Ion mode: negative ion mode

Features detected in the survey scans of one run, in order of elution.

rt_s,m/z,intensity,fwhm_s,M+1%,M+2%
1050,201.856,3.4e1,7,-,-
1050,132.894,1.8e1,4,-,-
1050,917.633,1.6e1,7,-,-
1050,162.835,1.0e1,4,-,-
1050,302.806,8.1e0,5,-,-
1050,821.591,7.1e0,4,-,-
1051,184.860,1.7e1,9,-,-
1051,198.858,1.4e1,4,-,-
1051,238.837,8.7e0,3,-,-
1051,925.195,2.9e1,3,-,-
1051,264.162,1.0e1,4,-,-
1052,695.539,4.0e1,5,-,-
1052,178.846,1.2e1,9,-,-
1052,118.899,3.4e1,20,-,-
1052,887.635,2.0e1,5,-,-
1052,132.989,8.4e0,6,-,-
1053,696.528,2.4e1,4,-,-
1053,1029.605,1.6e1,4,-,-
1053,223.838,5.3e0,4,-,-
1053,236.815,3.3e1,3,-,-
1053,235.815,1.4e1,7,-,-
1053,195.813,1.2e1,3,-,-
1054,482.324,2.0e1,7,-,-
1054,407.265,2.0e1,6,-,-
1054,643.411,6.1e0,4,-,-
1055,481.328,3.7e1,7,-,-
1055,425.089,8.1e0,5,-,-
1055,803.523,5.1e0,5,-,-
1055,197.863,9.1e0,5,-,-
1056,225.792,3.0e1,6,-,-
1056,221.796,3.7e1,5,-,-
1056,263.156,2.5e1,10,-,-
1056,681.478,2.0e1,3,-,-
1057,695.528,3.2e1,7,-,-
1057,569.406,1.0e1,6,-,-
1057,918.658,1.0e1,5,-,-
1057,141.921,9.9e0,3,-,-
1058,679.470,1.0e1,4,-,-
1058,120.893,1.1e1,10,-,-
1058,735.477,7.1e0,4,-,-
1059,451.325,3.4e1,3,-,-
1059,684.479,1.0e1,6,-,-
1059,125.900,3.9e1,8,-,-
1059,216.839,1.8e1,3,-,-
1059,168.990,8.9e0,4,-,-
1060,222.839,2.0e1,7,-,-
1060,201.850,2.4e1,10,-,-
1060,926.182,1.5e1,6,-,-
1060,700.483,1.4e1,3,-,-
1060,102.955,1.0e1,8,-,-
1061,118.901,2.7e1,8,-,-
1062,723.556,2.0e1,5,-,-
1062,901.631,1.4e1,5,-,-
1062,693.511,1.0e1,5,-,-
1062,137.889,1.6e1,5,-,-
1062,249.150,9.1e0,5,-,-
1063,639.470,1.5e1,6,-,-
1064,925.228,2.3e1,6,-,-
1064,885.656,1.0e1,4,-,-
1064,836.627,6.9e0,4,-,-
1064,213.813,5.9e0,6,-,-
1064,614.410,1.4e1,3,-,-
1065,481.325,3.1e1,3,-,-
1065,714.175,1.1e1,4,-,-
1065,682.523,1.1e1,9,-,-
1065,264.161,9.1e0,6,-,-
1065,125.928,2.2e1,8,-,-
1065,120.898,1.5e1,5,-,-
1065,168.979,1.1e1,4,-,-
1066,263.162,2.3e1,5,-,-
1066,572.427,1.6e1,4,-,-
1066,713.480,1.2e1,4,-,-
1066,132.924,1.0e1,3,-,-
1067,102.933,2.3e1,6,-,-
1067,296.793,6.1e0,3,-,-
1067,135.892,3.6e1,3,-,-
1067,926.196,1.3e1,4,-,-
1073,262.766,4.1e1,3,-,-
1073,244.790,2.8e1,3,-,-
1074,242.795,3.3e1,3,-,-
1074,205.839,2.5e1,5,-,-
1074,344.715,2.6e1,3,-,-
1074,394.691,1.9e1,5,-,-
1075,129.865,3.2e1,4,-,-
1075,396.703,2.2e1,4,-,-
1075,208.832,3.9e1,5,-,-
1075,112.983,3.3e1,2,-,-
1076,794.520,2.2e1,3,-,-
1076,537.704,3.5e1,3,-,-
1076,100.931,3.4e1,3,-,-
1076,138.865,2.4e1,4,-,-
1076,484.678,2.2e1,5,-,-
1077,699.621,3.5e1,5,-,-
1077,414.747,3.2e1,4,-,-
1077,135.903,3.2e1,5,-,-
1077,515.666,2.7e1,5,-,-
1077,129.876,2.2e1,3,-,-
1077,706.584,3.3e1,4,-,-
1077,103.918,3.0e1,9,-,-
1077,138.904,2.5e1,4,-,-
1077,326.824,2.4e1,7,-,-
1078,252.826,4.1e1,7,-,-
1078,508.707,3.5e1,5,-,-
1078,182.895,3.5e1,7,-,-
1078,562.678,3.2e1,5,-,-
1078,406.736,2.9e1,4,-,-
1078,369.750,2.0e1,3,-,-
1078,617.671,1.6e1,4,-,-
1078,561.666,1.5e1,3,-,-
1078,642.619,3.7e1,6,-,-
1078,771.561,2.5e1,4,-,-
1078,363.784,2.1e1,3,-,-
1078,171.874,2.0e1,6,-,-
1078,576.664,2.0e1,6,-,-
1078,319.790,1.8e1,6,-,-
1078,720.578,1.8e1,5,-,-
1078,784.561,1.8e1,6,-,-
1078,915.438,1.3e1,5,-,-
1079,125.874,3.5e1,3,-,-
1079,582.683,3.2e1,4,-,-
1079,572.689,2.9e1,10,-,-
1079,422.778,2.1e1,4,-,-
1079,675.630,1.5e1,5,-,-
1079,656.680,2.5e1,7,-,-
1079,289.791,2.4e1,4,-,-
1079,753.547,2.3e1,6,-,-
1079,416.785,2.0e1,5,-,-
1079,305.853,2.0e1,8,-,-
1079,425.776,1.5e1,6,-,-
1080,172.867,3.1e1,6,-,-
1080,566.704,3.0e1,6,-,-
1080,683.612,3.0e1,4,-,-
1080,539.706,2.3e1,8,-,-
1080,681.630,2.1e1,4,-,-
1080,340.829,1.4e1,3,-,-
1080,134.865,2.6e1,5,-,-
1080,138.907,2.5e1,3,-,-
1080,726.585,2.3e1,5,-,-
1080,380.779,1.5e1,4,-,-
1080,649.592,8.3e0,4,-,-
1081,627.650,1.9e1,3,-,-
1081,679.616,1.3e1,9,-,-
1081,673.614,2.1e1,5,-,-
1081,769.536,2.0e1,3,-,-
1081,206.969,1.6e1,4,-,-
1082,658.628,4.2e1,6,-,-
1082,261.867,2.9e1,5,-,-
1082,362.777,2.6e1,5,-,-
1082,219.870,2.4e1,6,-,-
1082,538.719,1.4e1,3,-,-
1082,862.510,1.3e1,4,-,-
1082,364.786,3.4e1,5,-,-
1082,207.833,2.8e1,5,-,-
1082,467.749,2.4e1,4,-,-
1082,326.763,1.3e1,3,-,-
1082,756.550,1.1e1,5,-,-
1083,643.621,1.1e1,3,-,-
1083,379.781,3.9e1,6,-,-
1084,523.700,2.3e1,3,-,-
1084,683.616,2.2e1,4,-,-
1084,508.696,2.0e1,5,-,-
1084,332.795,1.9e1,5,-,-
1084,621.635,1.7e1,3,-,-
1084,129.877,1.7e1,12,-,-
1084,101.941,1.4e1,10,-,-
1084,569.694,1.1e1,4,-,-
1085,451.780,2.3e1,3,-,-
1085,421.782,2.1e1,4,-,-
1085,756.550,1.1e1,5,-,-
1085,178.979,9.1e0,5,-,-
1085,457.757,1.8e1,5,-,-
1085,130.884,1.6e1,4,-,-
1085,557.691,1.1e1,7,-,-
1085,331.778,8.2e0,5,-,-
1086,420.776,3.6e1,7,-,-
1086,456.748,1.1e1,4,-,-
1086,336.795,2.6e1,5,-,-
1086,290.793,2.1e1,3,-,-
1086,260.858,1.7e1,9,-,-
1086,416.771,1.5e1,6,-,-
1086,523.686,1.4e1,5,-,-
1086,655.634,1.1e1,6,-,-
1086,387.800,8.1e0,3,-,-
1087,116.929,1.8e1,3,-,-
1087,130.889,1.5e1,4,-,-
1087,105.935,1.4e1,13,-,-
1087,670.609,7.1e0,3,-,-
1087,117.931,1.7e1,9,-,-
1087,134.873,1.4e1,5,-,-
1087,617.628,1.2e1,4,-,-
1088,658.616,1.9e1,5,-,-
1088,152.899,1.4e1,5,-,-
1088,500.713,1.1e1,5,-,-
1089,638.646,1.5e1,3,-,-
1089,254.819,9.9e0,4,-,-
1089,298.833,5.1e0,4,-,-
1089,742.591,4.1e0,4,-,-
1089,650.611,1.3e1,5,-,-
1089,498.731,1.1e1,4,-,-
1089,104.925,6.1e0,4,-,-
1090,162.987,8.5e0,4,-,-
1090,317.771,6.1e0,5,-,-
1090,208.836,5.8e0,5,-,-
1090,103.950,5.1e0,4,-,-
1090,152.892,2.7e1,4,-,-
1090,722.559,8.1e0,4,-,-
1091,100.933,9.1e0,5,-,-
1091,420.782,1.5e1,5,-,-
1091,644.628,7.1e0,3,-,-
1092,457.749,1.2e1,5,-,-
1092,683.646,9.1e0,4,-,-
1093,379.767,1.5e1,4,-,-
1093,654.613,1.3e1,4,-,-
1093,679.600,8.1e0,2,-,-
1093,785.549,5.1e0,4,-,-
1093,335.778,1.0e1,4,-,-
1093,174.951,7.1e0,4,-,-
1093,552.687,6.1e0,5,-,-
1093,303.863,5.4e0,4,-,-
1094,118.990,5.0e0,4,-,-
1094,469.759,2.2e1,8,-,-
1095,218.864,4.2e1,5,-,-
1095,358.801,6.1e0,6,-,-
1095,352.843,3.3e1,4,-,-
1096,613.664,8.8e0,3,-,-
1096,190.866,7.3e0,4,-,-
1096,134.986,8.1e0,5,-,-
1096,572.697,7.1e0,6,-,-
1096,100.929,7.0e0,5,-,-
1097,164.890,5.1e0,6,-,-
1098,334.792,2.3e1,6,-,-
1098,492.689,1.0e1,7,-,-
1098,387.796,5.1e0,5,-,-
1098,671.659,1.1e1,4,-,-
1098,234.900,6.1e0,3,-,-
1099,376.802,5.8e0,4,-,-
1099,494.719,4.1e0,3,-,-
1099,217.860,3.9e1,6,-,-
1099,534.717,4.1e0,4,-,-
1100,408.776,1.4e1,4,-,-
1100,716.618,1.3e1,2,-,-
1100,160.890,1.3e1,10,-,-
1100,100.932,9.9e0,5,-,-
1100,650.639,7.2e0,3,-,-
1100,670.612,3.0e0,4,-,-
1101,173.870,3.9e1,9,-,-
1101,171.873,8.1e0,10,-,-
1101,308.849,8.1e0,3,-,-
1101,703.600,5.1e0,3,-,-
1101,262.854,2.7e1,12,-,-
1101,103.918,1.8e1,17,-,-
1101,455.796,4.1e0,3,-,-
1102,173.866,4.2e1,6,-,-
1102,412.753,3.0e0,4,-,-
1102,136.911,9.1e0,5,-,-
1102,103.945,6.0e0,5,-,-
1103,136.907,1.1e1,7,-,-
1103,146.891,9.1e0,5,-,-
1103,253.839,6.1e0,6,-,-
1104,117.932,1.0e1,7,-,-
1104,535.721,9.1e0,3,-,-
1104,278.850,5.7e0,4,-,-
1104,540.721,3.0e0,4,-,-
1104,469.779,1.7e1,5,-,-
1104,134.986,1.5e1,16,-,-
1104,571.689,5.1e0,5,-,-
1105,263.862,3.8e1,4,-,-
1105,570.702,1.5e1,3,-,-
1105,130.886,8.1e0,4,-,-
1105,294.825,7.1e0,4,-,-
1105,456.727,5.1e0,4,-,-
1105,144.898,5.1e0,5,-,-
1105,623.666,3.0e0,4,-,-
1105,152.895,1.6e1,3,-,-
1105,523.707,5.1e0,8,-,-
1105,297.821,3.0e0,3,-,-
1105,669.646,2.0e0,5,-,-
1105,419.767,2.0e0,5,-,-
1106,375.779,6.4e0,4,-,-
1106,498.715,6.1e0,3,-,-
1106,128.928,8.1e0,3,-,-
1107,525.695,8.1e0,10,-,-
1107,307.857,2.3e1,7,-,-
1107,363.786,6.1e0,3,-,-
1107,161.891,5.1e0,7,-,-
1107,614.629,4.1e0,5,-,-
1108,510.742,7.1e0,3,-,-
1108,129.937,6.1e0,5,-,-
1108,173.866,3.9e1,6,-,-
1108,646.652,6.1e0,2,-,-
1109,217.859,3.2e1,8,-,-
1109,570.692,1.3e1,5,-,-
1109,105.935,8.8e0,15,-,-
1109,142.953,3.0e0,4,-,-
1110,174.875,2.2e1,5,-,-
1110,158.887,7.1e0,6,-,-
1110,118.943,4.1e0,5,-,-
1110,118.992,8.1e0,5,-,-
1110,297.814,8.1e0,4,-,-
1110,467.757,5.8e0,5,-,-
1110,319.795,5.1e0,3,-,-
1110,616.686,3.0e0,5,-,-
1111,717.656,3.0e0,3,-,-
1111,350.726,2.0e0,5,-,-
1111,136.859,4.1e0,4,-,-
1111,207.911,2.0e0,4,-,-
1112,498.785,5.1e0,5,-,-
1112,178.845,4.1e0,5,-,-
1112,202.871,2.0e0,7,-,-
1112,116.921,1.4e1,6,-,-
1113,101.943,1.0e1,10,-,-
1113,145.881,5.1e0,4,-,-
1113,176.852,3.2e0,5,-,-
1113,183.010,2.0e1,15,-,-
1113,469.778,1.5e1,6,33,-
1114,190.924,4.1e1,8,-,-
1114,605.684,5.1e0,3,-,-
1114,162.983,1.4e1,5,-,-
1114,145.931,1.3e1,3,-,-
1114,453.771,9.1e0,3,-,-
1114,611.149,6.1e0,4,-,-
1114,100.926,3.0e0,3,-,-
1114,210.942,3.0e0,6,-,-
1115,183.016,1.6e1,5,-,-
1115,495.715,3.0e0,4,-,-
1115,100.955,2.5e0,6,-,-
1116,180.891,9.8e0,3,-,-
1116,159.891,8.1e0,3,-,-
1117,484.768,3.0e0,4,-,-
1117,716.614,4.1e0,2,-,-
1118,134.864,9.1e0,2,-,-
1118,118.991,7.0e0,4,-,-
1118,103.918,1.1e1,8,-,-
1119,459.730,6.1e0,3,-,-
1119,101.936,4.4e0,4,-,-
1119,430.805,4.1e0,3,-,-
1119,136.911,3.6e0,6,-,-
1120,174.957,6.1e0,3,-,-
1120,316.778,4.1e0,5,-,-
1120,376.793,3.0e0,2,-,-
1120,436.708,2.0e0,5,-,-
1120,722.580,4.1e0,4,-,-
1120,545.739,2.0e0,5,-,-
1121,190.925,3.4e1,6,-,-
1121,173.868,3.2e1,10,-,-
1121,217.859,2.1e1,4,-,-
1121,150.912,6.1e0,3,-,-
1121,132.864,4.1e0,5,-,-
1121,116.928,1.3e1,4,-,-
1121,401.818,7.1e0,3,-,-
1122,467.754,7.1e0,2,-,-
1122,162.891,1.4e1,5,-,-
1122,210.941,7.1e0,5,-,-
1123,183.012,2.2e1,16,-,-
1123,160.896,9.1e0,8,-,-
1123,156.890,8.1e0,9,-,-
1123,340.825,6.1e0,2,-,-
1123,162.979,1.5e1,6,-,-
1123,174.876,1.1e1,4,-,-
1123,130.896,6.1e0,4,-,-
1123,162.932,5.1e0,3,-,-
1123,148.898,4.1e0,5,-,-
1123,304.855,3.0e0,8,-,-
1123,687.592,2.0e0,6,-,-
1124,617.631,3.0e0,4,-,-
1124,134.988,1.6e1,5,-,-
1124,158.885,6.1e0,5,-,-
1125,129.879,7.1e0,6,-,-
1125,290.811,4.1e0,6,-,-
1126,118.992,1.0e1,3,-,-
1126,458.740,5.1e0,4,-,-
1126,307.856,1.5e1,4,-,-
1126,134.983,1.5e1,2,-,-
1126,180.851,3.0e0,4,-,-
1127,262.853,1.9e1,6,-,-
1127,646.653,3.0e0,7,-,-
1128,190.924,2.7e1,3,-,-
1128,162.976,1.4e1,5,-,-
1128,103.920,1.2e1,2,-,-
1128,180.902,8.1e0,3,-,-
1128,100.930,5.1e0,4,-,-
1128,377.798,3.0e0,7,-,-
1128,447.815,2.0e0,3,-,-
1129,160.890,8.4e0,4,-,-
1129,144.892,5.1e0,4,-,-
1130,217.852,1.8e1,6,-,-
1130,145.923,1.2e1,5,-,-
1130,147.890,4.1e0,4,-,-
1131,162.886,1.2e1,6,-,-
1131,144.876,3.0e0,4,-,-
1132,130.890,3.0e0,7,-,-
1133,174.873,1.2e1,3,-,-
1133,134.872,5.1e0,3,-,-
1133,617.678,3.0e0,6,-,-
1134,218.863,1.8e1,10,-,-
1134,103.921,1.7e1,3,-,-
1134,162.980,1.7e1,5,-,-
1134,294.825,6.1e0,6,-,-
1134,129.879,4.1e0,4,-,-
1135,152.888,6.7e0,5,-,-
